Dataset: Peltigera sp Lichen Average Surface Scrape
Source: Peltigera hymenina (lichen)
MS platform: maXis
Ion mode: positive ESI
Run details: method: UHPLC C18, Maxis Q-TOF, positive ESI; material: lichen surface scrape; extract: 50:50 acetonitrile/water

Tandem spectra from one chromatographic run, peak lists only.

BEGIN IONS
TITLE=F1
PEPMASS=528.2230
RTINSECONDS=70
99.058 4
136.068 5
167.066 6
172.096 9
190.107 52
191.114 5
393.135 5
525.262 5
525.295 4
528.226 100
END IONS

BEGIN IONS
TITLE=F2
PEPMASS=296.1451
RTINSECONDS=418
102.054 16
156.088 15
161.060 22
177.044 22
191.068 100
192.071 26
223.881 17
230.946 17
239.958 15
273.144 21
END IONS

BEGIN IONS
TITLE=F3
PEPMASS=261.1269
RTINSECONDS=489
129.077 7
163.044 7
171.987 8
188.065 7
196.923 7
223.806 9
224.056 7
225.919 7
259.150 8
261.130 100
END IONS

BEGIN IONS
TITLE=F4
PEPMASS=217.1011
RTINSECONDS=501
103.028 6
135.014 11
144.947 7
163.069 8
172.071 10
177.004 8
185.056 6
190.975 7
204.952 6
217.103 100
END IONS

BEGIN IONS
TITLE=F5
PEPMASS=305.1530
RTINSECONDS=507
160.865 10
178.992 10
207.877 10
208.880 9
227.885 16
247.893 9
265.897 11
276.885 9
281.904 11
305.154 100
END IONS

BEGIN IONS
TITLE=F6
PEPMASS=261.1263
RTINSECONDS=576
58.966 91
91.058 100
122.098 74
168.851 78
175.116 83
177.115 82
185.067 77
249.982 78
256.073 82
257.723 85
END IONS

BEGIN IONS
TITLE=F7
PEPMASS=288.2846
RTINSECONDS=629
158.968 9
220.014 9
228.942 9
234.047 10
263.968 9
267.905 11
268.209 9
273.887 9
284.274 9
288.287 100
END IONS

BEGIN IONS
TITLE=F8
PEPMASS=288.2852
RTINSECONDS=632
113.969 6
114.145 6
207.872 9
221.851 6
222.014 6
251.940 6
256.016 7
263.103 7
286.204 6
288.288 100
END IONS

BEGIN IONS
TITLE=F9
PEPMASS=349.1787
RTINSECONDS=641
155.050 9
201.949 8
256.047 7
259.912 9
260.240 7
304.355 7
315.038 7
326.991 6
346.830 6
349.180 100
END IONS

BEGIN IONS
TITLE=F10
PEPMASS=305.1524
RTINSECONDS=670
120.031 77
135.918 56
162.105 48
181.154 59
230.106 49
241.923 52
263.904 58
281.916 100
284.000 66
287.081 48
END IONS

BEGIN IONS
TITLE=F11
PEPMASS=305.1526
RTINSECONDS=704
193.135 4
226.242 4
251.230 4
272.115 4
277.002 3
282.043 4
286.133 4
286.928 4
289.178 7
305.157 100
END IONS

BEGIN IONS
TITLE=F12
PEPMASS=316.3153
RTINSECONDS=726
89.037 8
151.970 7
257.135 7
265.089 8
278.070 8
289.151 7
300.292 7
314.216 8
314.281 9
316.318 100
END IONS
